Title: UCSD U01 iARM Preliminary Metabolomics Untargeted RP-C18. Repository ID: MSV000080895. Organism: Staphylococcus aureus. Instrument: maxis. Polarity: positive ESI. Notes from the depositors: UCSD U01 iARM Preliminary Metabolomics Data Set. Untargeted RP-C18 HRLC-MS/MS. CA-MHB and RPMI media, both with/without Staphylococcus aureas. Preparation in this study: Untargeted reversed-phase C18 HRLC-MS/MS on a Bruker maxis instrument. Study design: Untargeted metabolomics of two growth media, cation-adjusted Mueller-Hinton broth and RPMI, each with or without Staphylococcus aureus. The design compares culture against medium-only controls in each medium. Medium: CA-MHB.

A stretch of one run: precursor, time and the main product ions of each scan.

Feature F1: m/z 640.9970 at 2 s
[621.872]=31
[603.023]=36
[602.021]=100
[564.676]=30
[486.726]=31
[442.898]=31
[434.989]=31
[310.937]=29
[283.929]=31
[274.051]=28
[266.976]=29
[227.178]=33
[186.966]=30
[103.988]=28

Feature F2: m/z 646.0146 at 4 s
[644.091]=13
[644.008]=100
[622.038]=8
[602.018]=7
[593.840]=7
[541.359]=7
[475.316]=7
[431.138]=7
[411.117]=7
[387.148]=8
[362.285]=8
[318.984]=10
[197.141]=7
[98.986]=8

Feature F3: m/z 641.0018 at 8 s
[637.980]=25
[603.027]=39
[602.019]=100
[582.026]=20
[562.007]=20
[542.146]=21
[541.996]=23
[453.958]=22
[445.899]=22
[298.824]=20
[289.970]=19
[274.917]=23
[175.034]=22
[120.977]=23

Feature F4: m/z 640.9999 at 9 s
[635.990]=22
[622.199]=20
[603.032]=40
[602.022]=100
[560.291]=22
[525.857]=21
[475.977]=22
[416.812]=21
[394.788]=20
[393.976]=21
[358.914]=20
[358.876]=21
[333.947]=20
[311.948]=19

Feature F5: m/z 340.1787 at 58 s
[324.148]=15
[323.145]=38
[305.134]=26
[288.108]=39
[287.124]=22
[266.124]=53
[249.096]=41
[227.101]=17
[221.104]=18
[188.071]=18
[176.081]=24
[155.092]=41
[130.051]=25
[110.072]=100

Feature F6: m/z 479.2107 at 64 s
[269.107]=5
[253.153]=3
[253.110]=3
[252.136]=5
[252.100]=14
[251.100]=100
[250.115]=15
[242.152]=4
[229.112]=4
[211.109]=3
[188.073]=4
[183.112]=4
[152.032]=10

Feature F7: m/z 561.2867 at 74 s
[456.243]=15
[343.160]=38
[300.122]=14
[299.118]=33
[298.115]=100
[245.073]=14
[244.093]=37
[226.084]=11
[215.126]=17
[214.117]=69
[199.069]=18
[197.125]=16
[197.091]=17
[169.098]=13

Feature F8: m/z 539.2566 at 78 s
[335.087]=7
[332.096]=5
[314.075]=6
[299.119]=19
[298.115]=100
[283.105]=45
[281.104]=6
[278.111]=6
[276.131]=5
[265.137]=5
[264.130]=70
[263.139]=6
[261.127]=4
[231.116]=8

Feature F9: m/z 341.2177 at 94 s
[339.110]=29
[322.106]=56
[317.096]=49
[303.935]=20
[299.088]=26
[294.116]=33
[244.170]=21
[235.082]=100
[225.121]=28
[197.126]=21
[189.071]=22
[159.048]=23
[110.074]=52
[86.099]=28

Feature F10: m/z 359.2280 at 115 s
[246.136]=22
[245.125]=21
[217.137]=19
[206.097]=16
[197.126]=17
[185.068]=17
[171.115]=39
[157.098]=19
[143.118]=21
[136.078]=16
[130.102]=29
[129.102]=100
[94.030]=17
[86.098]=43

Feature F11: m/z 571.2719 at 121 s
[428.212]=19
[367.160]=15
[331.160]=13
[286.105]=26
[269.094]=14
[268.092]=71
[258.106]=18
[230.115]=14
[226.118]=14
[217.135]=11
[215.138]=21
[188.110]=14
[187.107]=100
[185.058]=17

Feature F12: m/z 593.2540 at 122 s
[593.252]=100
[563.246]=12
[549.233]=19
[523.224]=23
[522.216]=28
[425.163]=20
[379.155]=10
[366.140]=10
[334.169]=9
[334.140]=9
[332.153]=17
[308.157]=11
[308.084]=14
[171.111]=15

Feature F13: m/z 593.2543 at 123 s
[593.255]=100
[563.242]=11
[549.223]=13
[522.218]=18
[478.192]=13
[425.164]=10
[407.170]=8
[379.154]=18
[370.125]=14
[367.091]=8
[350.199]=11
[157.103]=8
[136.875]=8
[110.070]=12

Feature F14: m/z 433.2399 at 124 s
[433.241]=100
[340.151]=13
[337.193]=15
[336.187]=74
[289.956]=13
[240.140]=15
[239.135]=66
[235.111]=23
[206.040]=12
[197.124]=20
[181.060]=19
[178.091]=19
[138.053]=27
[84.043]=12

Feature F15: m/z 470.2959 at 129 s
[470.296]=22
[357.211]=25
[287.091]=16
[260.159]=31
[243.129]=15
[229.100]=16
[211.144]=44
[184.151]=25
[183.149]=100
[181.100]=25
[148.075]=14
[147.077]=51
[130.050]=20
[86.096]=21

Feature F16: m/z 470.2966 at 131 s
[357.209]=38
[305.096]=25
[287.092]=26
[260.161]=27
[211.142]=43
[199.142]=29
[197.131]=20
[197.089]=20
[184.156]=21
[183.148]=100
[181.098]=49
[169.135]=26
[147.076]=71
[130.050]=29

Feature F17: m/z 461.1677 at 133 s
[252.083]=14
[244.123]=11
[201.087]=34
[195.075]=17
[181.098]=23
[167.081]=100
[155.082]=29
[153.066]=17
[120.083]=12
[104.051]=19
[102.058]=19
[90.054]=18
[90.038]=13
[47.971]=11

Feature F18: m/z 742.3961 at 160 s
[499.173]=9
[455.217]=14
[430.219]=9
[310.177]=9
[289.199]=14
[288.190]=75
[216.142]=16
[215.139]=100
[175.109]=29
[172.118]=9
[171.113]=32
[157.093]=11
[118.087]=19
[86.099]=42

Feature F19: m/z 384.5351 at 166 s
[363.176]=23
[266.124]=46
[259.133]=20
[249.096]=30
[248.113]=19
[237.128]=17
[235.117]=42
[217.120]=20
[207.124]=17
[183.149]=34
[181.097]=17
[155.093]=50
[110.072]=100
[101.072]=27

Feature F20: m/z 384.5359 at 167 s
[363.175]=20
[300.146]=13
[266.124]=78
[259.135]=20
[249.099]=22
[237.125]=17
[235.118]=20
[221.100]=12
[217.119]=30
[207.123]=18
[183.147]=18
[155.093]=50
[110.072]=100
[101.074]=24

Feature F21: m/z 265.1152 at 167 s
[229.054]=13
[223.038]=12
[218.140]=11
[212.079]=14
[200.860]=12
[177.120]=14
[156.073]=11
[151.095]=12
[131.045]=13
[123.067]=11
[121.082]=20
[120.081]=100
[116.071]=34
[104.062]=12

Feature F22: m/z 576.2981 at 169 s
[428.216]=66
[363.176]=35
[331.160]=29
[314.169]=99
[266.124]=43
[259.131]=40
[235.120]=25
[229.156]=37
[226.117]=40
[217.118]=100
[183.148]=32
[155.092]=26
[120.082]=42
[110.073]=26

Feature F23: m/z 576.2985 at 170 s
[428.214]=41
[376.185]=25
[331.161]=33
[315.169]=50
[314.169]=100
[266.125]=26
[259.134]=29
[245.127]=42
[235.117]=59
[226.121]=22
[217.120]=77
[155.091]=42
[126.053]=27
[110.072]=38

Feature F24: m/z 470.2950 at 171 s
[357.209]=25
[268.165]=13
[260.158]=25
[254.149]=20
[215.138]=14
[211.145]=39
[205.119]=23
[197.128]=16
[184.155]=16
[183.149]=100
[169.134]=47
[155.083]=13
[147.077]=49
[86.095]=22

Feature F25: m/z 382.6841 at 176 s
[363.178]=15
[267.127]=12
[266.123]=54
[259.133]=18
[249.098]=31
[237.127]=13
[235.119]=29
[217.118]=17
[208.107]=15
[191.079]=12
[155.093]=46
[110.072]=100
[101.073]=13
[84.047]=12

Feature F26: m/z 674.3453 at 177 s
[504.242]=14
[407.201]=7
[268.170]=8
[261.128]=10
[245.132]=10
[244.128]=100
[234.129]=6
[233.128]=13
[227.099]=11
[191.134]=6
[169.133]=7
[147.080]=16
[143.119]=6
[130.049]=6

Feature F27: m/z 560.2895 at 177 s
[535.150]=15
[391.124]=14
[348.046]=15
[330.207]=17
[285.126]=14
[232.103]=13
[231.098]=98
[218.119]=59
[217.116]=100
[215.141]=19
[204.101]=17
[203.103]=57
[185.093]=27
[144.071]=13

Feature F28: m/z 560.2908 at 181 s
[478.263]=12
[456.523]=10
[441.740]=10
[316.172]=11
[282.079]=9
[274.104]=9
[244.154]=10
[231.097]=57
[218.123]=22
[217.118]=100
[203.103]=27
[195.114]=9
[178.879]=10
[140.068]=9

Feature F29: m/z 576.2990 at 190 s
[428.214]=62
[363.176]=59
[331.161]=63
[314.170]=93
[266.124]=78
[249.099]=28
[245.127]=24
[235.119]=69
[226.118]=43
[219.133]=23
[217.120]=100
[155.091]=34
[120.082]=27
[110.073]=27

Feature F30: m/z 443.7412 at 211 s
[363.174]=49
[314.170]=35
[272.159]=48
[251.137]=29
[235.120]=100
[233.126]=100
[217.120]=98
[212.104]=30
[211.142]=47
[183.149]=76
[169.132]=69
[155.084]=50
[147.077]=30
[110.073]=53

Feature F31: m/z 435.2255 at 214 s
[413.157]=13
[298.175]=45
[261.124]=12
[254.149]=12
[234.132]=14
[233.131]=100
[221.102]=12
[217.117]=22
[207.124]=13
[169.134]=88
[152.106]=12
[148.042]=12
[141.103]=30
[110.072]=24

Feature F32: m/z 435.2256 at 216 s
[388.165]=21
[310.143]=22
[298.175]=61
[261.126]=16
[235.124]=19
[233.131]=93
[221.107]=22
[217.117]=23
[183.151]=17
[169.133]=100
[148.043]=16
[141.103]=29
[124.112]=19
[110.072]=24

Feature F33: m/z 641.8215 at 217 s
[631.277]=10
[573.313]=13
[429.206]=20
[397.164]=28
[380.671]=9
[380.169]=24
[363.176]=24
[315.172]=16
[314.170]=100
[269.106]=39
[266.124]=15
[235.118]=21
[217.118]=79
[110.072]=12

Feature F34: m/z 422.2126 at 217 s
[212.147]=12
[211.144]=100
[183.149]=13
[138.127]=3

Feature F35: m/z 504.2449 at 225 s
[302.154]=60
[275.172]=48
[275.104]=49
[244.162]=36
[244.130]=37
[229.155]=62
[217.136]=100
[215.137]=29
[214.055]=73
[201.124]=29
[183.111]=63
[151.064]=32
[129.103]=45
[104.053]=49

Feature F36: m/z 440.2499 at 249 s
[245.129]=34
[244.130]=53
[217.132]=29
[215.139]=52
[198.124]=21
[197.129]=31
[169.132]=34
[155.083]=31
[153.142]=36
[147.075]=36
[142.123]=100
[129.104]=28
[120.080]=25
[110.073]=21

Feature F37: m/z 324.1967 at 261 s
[322.187]=14
[261.132]=14
[233.139]=18
[210.106]=11
[209.103]=100
[192.076]=52
[181.109]=51
[180.114]=12
[166.061]=41
[148.088]=11
[136.087]=29
[120.082]=10
[116.071]=42
[110.073]=66

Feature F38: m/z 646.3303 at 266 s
[447.223]=47
[428.213]=27
[343.196]=78
[340.131]=100
[245.128]=28
[227.103]=26
[217.136]=53
[211.144]=54
[209.092]=34
[199.108]=27
[183.150]=76
[155.082]=47
[120.081]=34
[104.054]=39

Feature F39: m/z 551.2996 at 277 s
[437.735]=8
[327.210]=11
[326.207]=100
[230.158]=7
[229.155]=85
[228.134]=9
[215.139]=11
[200.140]=54
[195.113]=5
[183.113]=11
[155.118]=13
[141.102]=9
[126.055]=5
[86.098]=7

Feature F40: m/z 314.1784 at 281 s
[302.152]=10
[284.136]=5
[246.132]=5
[245.128]=35
[229.154]=7
[218.137]=13
[217.134]=100
[201.143]=5
[155.082]=17
[149.058]=4
[137.070]=4
[127.088]=11
[121.083]=5
[120.081]=33

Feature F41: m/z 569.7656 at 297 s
[569.765]=23
[561.754]=15
[561.253]=20
[526.262]=25
[525.762]=60
[525.260]=100
[512.749]=13
[473.275]=26
[442.217]=17
[441.716]=45
[441.214]=59
[394.193]=26
[217.133]=15
[136.076]=36

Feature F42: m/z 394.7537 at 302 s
[376.196]=25
[350.218]=48
[279.143]=13
[261.133]=19
[251.150]=14
[237.134]=100
[233.138]=17
[229.154]=40
[223.154]=13
[220.108]=38
[209.139]=21
[166.061]=52
[164.118]=13
[110.072]=55

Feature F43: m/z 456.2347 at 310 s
[440.196]=4
[439.194]=15
[405.210]=9
[393.190]=5
[292.126]=12
[286.175]=4
[235.144]=21
[229.154]=9
[217.133]=5
[155.081]=4
[137.080]=9
[136.077]=100
[119.049]=4
[110.073]=3

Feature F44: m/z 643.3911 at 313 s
[343.242]=28
[342.240]=100
[319.215]=26
[284.140]=18
[245.131]=18
[244.131]=35
[229.155]=41
[217.134]=26
[211.145]=76
[206.129]=23
[183.150]=98
[178.135]=22
[155.083]=63
[127.088]=22

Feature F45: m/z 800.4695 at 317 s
[800.471]=58
[685.407]=30
[572.333]=23
[475.266]=81
[473.278]=24
[447.275]=29
[363.186]=22
[362.184]=100
[334.186]=21
[310.212]=43
[249.100]=27
[229.155]=78
[211.144]=75
[183.151]=32

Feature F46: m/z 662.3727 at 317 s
[583.324]=25
[496.313]=20
[472.291]=11
[455.264]=12
[397.243]=25
[342.180]=16
[298.175]=26
[246.116]=17
[245.113]=100
[229.154]=24
[217.134]=11
[199.108]=13
[197.127]=14
[169.134]=14

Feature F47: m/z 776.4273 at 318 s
[531.294]=65
[530.294]=55
[365.219]=45
[337.220]=37
[331.156]=35
[245.115]=95
[244.128]=100
[230.112]=61
[229.153]=45
[217.134]=42
[215.139]=85
[211.144]=40
[183.149]=58
[155.082]=46

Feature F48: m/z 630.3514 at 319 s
[402.203]=8
[384.192]=13
[360.194]=13
[271.164]=49
[254.156]=14
[253.154]=58
[243.170]=45
[230.158]=11
[229.154]=100
[227.139]=12
[209.128]=26
[199.145]=9
[167.081]=8
[157.097]=8

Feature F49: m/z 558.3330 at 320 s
[480.239]=55
[479.240]=100
[451.244]=35
[382.183]=36
[342.180]=29
[229.154]=68
[217.132]=33
[211.145]=44
[199.143]=41
[183.149]=71
[171.149]=53
[120.082]=39
[116.071]=65
[110.072]=88

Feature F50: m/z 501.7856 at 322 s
[383.228]=19
[286.175]=25
[261.122]=16
[245.128]=26
[233.127]=11
[230.157]=15
[229.154]=100
[217.132]=44
[213.159]=26
[185.164]=46
[183.149]=15
[155.081]=35
[136.076]=39
[120.081]=15

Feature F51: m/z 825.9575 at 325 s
[726.419]=15
[725.418]=29
[707.406]=26
[626.349]=20
[583.323]=40
[455.262]=16
[345.183]=19
[344.180]=100
[331.159]=17
[296.196]=22
[230.113]=33
[227.102]=41
[199.108]=19
[197.128]=23

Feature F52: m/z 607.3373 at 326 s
[365.218]=84
[344.182]=52
[343.195]=74
[337.222]=99
[252.133]=56
[245.126]=80
[235.143]=93
[229.155]=52
[217.132]=100
[212.101]=87
[197.130]=53
[183.149]=88
[155.082]=67
[136.076]=83

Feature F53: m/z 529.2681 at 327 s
[273.126]=23
[255.114]=8
[230.157]=12
[229.154]=100
[229.099]=9
[225.123]=34
[207.112]=7
[187.090]=6
[181.097]=11
[142.087]=8
[139.087]=8
[124.076]=5
[104.054]=11
[98.061]=6

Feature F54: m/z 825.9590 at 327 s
[725.417]=32
[707.406]=23
[626.348]=17
[583.323]=43
[455.264]=18
[344.180]=100
[331.159]=22
[296.196]=26
[244.128]=30
[230.114]=32
[229.118]=17
[227.102]=41
[199.107]=31
[197.128]=23

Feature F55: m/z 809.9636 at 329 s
[638.349]=7
[409.242]=3
[362.197]=4
[361.194]=19
[360.191]=100
[308.195]=4
[264.142]=7
[263.139]=43
[228.134]=5
[200.139]=5
[197.128]=4
[195.112]=4

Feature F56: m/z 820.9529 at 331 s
[708.388]=15
[707.890]=27
[707.390]=27
[361.193]=21
[360.190]=100
[263.139]=43
[245.120]=9
[244.129]=10
[230.111]=8
[229.154]=15
[228.134]=10
[211.144]=7
[200.138]=27
[183.147]=8

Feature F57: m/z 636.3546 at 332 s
[584.327]=38
[583.323]=100
[455.263]=56
[427.269]=25
[342.181]=38
[245.126]=24
[229.153]=31
[227.103]=78
[217.133]=23
[199.143]=24
[199.108]=50
[171.149]=46
[166.087]=70
[120.081]=75

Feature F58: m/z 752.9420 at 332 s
[638.349]=8
[523.346]=10
[424.279]=19
[361.195]=24
[360.191]=100
[311.197]=17
[308.193]=7
[283.200]=8
[264.142]=12
[263.139]=59
[230.114]=10
[229.155]=18
[211.144]=10
[183.150]=9

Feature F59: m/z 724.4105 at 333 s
[615.357]=48
[593.337]=22
[502.275]=31
[365.215]=24
[337.223]=20
[263.138]=35
[245.124]=41
[235.144]=46
[229.154]=68
[217.133]=90
[211.145]=25
[183.150]=42
[136.076]=100
[116.070]=37

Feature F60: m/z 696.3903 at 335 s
[638.349]=16
[584.324]=11
[583.321]=24
[472.291]=10
[455.263]=18
[342.180]=18
[246.118]=14
[245.113]=100
[228.135]=12
[217.133]=10
[200.139]=52
[195.112]=11
[155.118]=10
[120.081]=16
